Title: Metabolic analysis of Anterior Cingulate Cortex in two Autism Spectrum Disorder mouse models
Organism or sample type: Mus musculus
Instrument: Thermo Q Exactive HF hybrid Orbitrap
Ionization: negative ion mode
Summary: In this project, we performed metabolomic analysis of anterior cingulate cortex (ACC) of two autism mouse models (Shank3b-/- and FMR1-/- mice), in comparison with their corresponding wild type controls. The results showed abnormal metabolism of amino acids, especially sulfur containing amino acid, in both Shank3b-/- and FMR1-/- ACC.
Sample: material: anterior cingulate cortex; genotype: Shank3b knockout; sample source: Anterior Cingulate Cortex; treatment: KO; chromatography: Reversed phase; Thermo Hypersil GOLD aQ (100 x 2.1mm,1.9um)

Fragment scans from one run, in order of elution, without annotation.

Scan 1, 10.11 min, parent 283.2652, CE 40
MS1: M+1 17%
283.2651 / 999
172.9514 / 5
131.8966 / 5

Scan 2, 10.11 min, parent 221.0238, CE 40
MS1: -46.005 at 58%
221.0236 / 999
89.0027 / 118
59.0140 / 38
51.9143 / 34
140.0066 / 33
63.9677 / 32

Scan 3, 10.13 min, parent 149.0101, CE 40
149.0105 / 999
74.9909 / 524
102.3660 / 204
60.9839 / 203
133.3775 / 197
82.1520 / 183
53.7923 / 175
56.0927 / 175
59.4053 / 174
60.6916 / 168

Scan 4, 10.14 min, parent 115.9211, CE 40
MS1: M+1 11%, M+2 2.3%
115.9210 / 999
99.9261 / 394
100.9263 / 11

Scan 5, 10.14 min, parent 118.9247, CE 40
118.9247 / 999
101.9243 / 50
99.9260 / 25
101.9306 / 7
102.9307 / 6
117.0076 / 6

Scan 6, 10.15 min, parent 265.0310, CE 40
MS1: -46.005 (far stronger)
133.0096 / 999
142.9255 / 442
220.9016 / 201
221.0231 / 170
131.0142 / 151
265.0322 / 148
127.8559 / 140
57.9334 / 130
251.7471 / 119

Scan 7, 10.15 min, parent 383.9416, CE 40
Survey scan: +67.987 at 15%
59.0141 / 999
235.9743 / 456
203.6724 / 246
72.3014 / 243
62.8829 / 238
86.4051 / 230
100.7331 / 227
61.5316 / 202

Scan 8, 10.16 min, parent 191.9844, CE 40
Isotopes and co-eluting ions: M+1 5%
59.0140 / 999
107.9266 / 37
132.0122 / 24
149.9373 / 24

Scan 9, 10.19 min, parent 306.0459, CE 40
175.0206 / 999
174.0244 / 983
288.0356 / 877
306.0469 / 619
226.7469 / 391
119.9412 / 376
141.9072 / 364
67.9549 / 338

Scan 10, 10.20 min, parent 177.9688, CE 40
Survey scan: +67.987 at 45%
59.0141 / 999
140.7878 / 57
61.1921 / 52
70.2465 / 50
91.9213 / 49
79.8001 / 47
82.9588 / 46
81.2105 / 42

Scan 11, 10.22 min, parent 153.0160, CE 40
133.0097 / 999
153.0164 / 177
87.8022 / 55
121.3653 / 45
68.2345 / 45
57.0966 / 43
149.1310 / 42
51.5428 / 36

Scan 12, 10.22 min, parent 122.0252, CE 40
94.0303 / 999
122.0253 / 802
66.0353 / 453

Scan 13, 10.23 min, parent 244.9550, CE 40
142.9254 / 999
244.9555 / 509
143.9265 / 74
155.9108 / 31

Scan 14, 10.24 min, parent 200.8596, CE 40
99.9262 / 999
200.8598 / 697
59.0141 / 96
100.9263 / 34

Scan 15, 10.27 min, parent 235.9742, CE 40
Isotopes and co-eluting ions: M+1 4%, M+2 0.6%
59.0140 / 999
191.9847 / 76
235.9743 / 47
208.9515 / 30

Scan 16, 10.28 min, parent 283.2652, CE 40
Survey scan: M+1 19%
283.2652 / 999
70.8157 / 10
91.0075 / 5

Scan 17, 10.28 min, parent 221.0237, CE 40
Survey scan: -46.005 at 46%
221.0238 / 999
89.0026 / 145
59.0140 / 67
176.9696 / 45
203.0161 / 43
106.1369 / 36
165.0519 / 35
182.8893 / 34

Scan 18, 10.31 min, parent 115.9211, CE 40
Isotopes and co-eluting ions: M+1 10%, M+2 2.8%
115.9210 / 999
99.9261 / 400
100.9262 / 12

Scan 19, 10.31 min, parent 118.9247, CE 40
118.9247 / 999
101.9243 / 46
99.9260 / 19
101.9308 / 9
68.0218 / 7

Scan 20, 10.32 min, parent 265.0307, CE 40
133.0096 / 999
142.9254 / 512
80.9652 / 498
221.0245 / 282
265.0320 / 252
51.9234 / 125
63.9338 / 122

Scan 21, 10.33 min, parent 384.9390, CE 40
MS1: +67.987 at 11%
59.0140 / 999
207.9794 / 329
109.8129 / 235
130.6599 / 227
55.5635 / 224
81.7729 / 210
120.1686 / 208
235.9670 / 207
82.1624 / 198

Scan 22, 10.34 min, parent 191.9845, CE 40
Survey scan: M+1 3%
59.0141 / 999
107.9269 / 32
90.9239 / 31
53.0454 / 27

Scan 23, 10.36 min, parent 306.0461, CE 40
174.0247 / 999
288.0357 / 742
175.0212 / 661
73.9582 / 198

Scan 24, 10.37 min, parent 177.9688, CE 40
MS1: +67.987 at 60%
59.0140 / 999
91.9209 / 61
56.7329 / 43

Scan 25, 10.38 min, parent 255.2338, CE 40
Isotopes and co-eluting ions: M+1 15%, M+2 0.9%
255.2339 / 999
149.1223 / 7

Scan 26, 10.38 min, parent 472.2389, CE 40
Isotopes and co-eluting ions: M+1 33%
237.2454 / 999
371.4383 / 937
295.7466 / 906
111.0768 / 773

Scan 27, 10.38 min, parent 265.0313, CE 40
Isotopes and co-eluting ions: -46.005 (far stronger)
133.0095 / 999
142.9252 / 491
131.0142 / 306
221.0246 / 302
265.0319 / 296

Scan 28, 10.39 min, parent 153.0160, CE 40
133.0097 / 999
153.0163 / 189
66.1175 / 45
83.2443 / 45
57.2728 / 42
77.3724 / 41
54.3805 / 40

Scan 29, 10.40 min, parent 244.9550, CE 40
142.9254 / 999
244.9556 / 495
143.9255 / 74
141.9289 / 26
175.9198 / 22

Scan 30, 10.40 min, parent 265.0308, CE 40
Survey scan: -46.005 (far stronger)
133.0097 / 999
142.9259 / 626
265.0319 / 460
131.0142 / 281
221.0248 / 230
220.9029 / 183
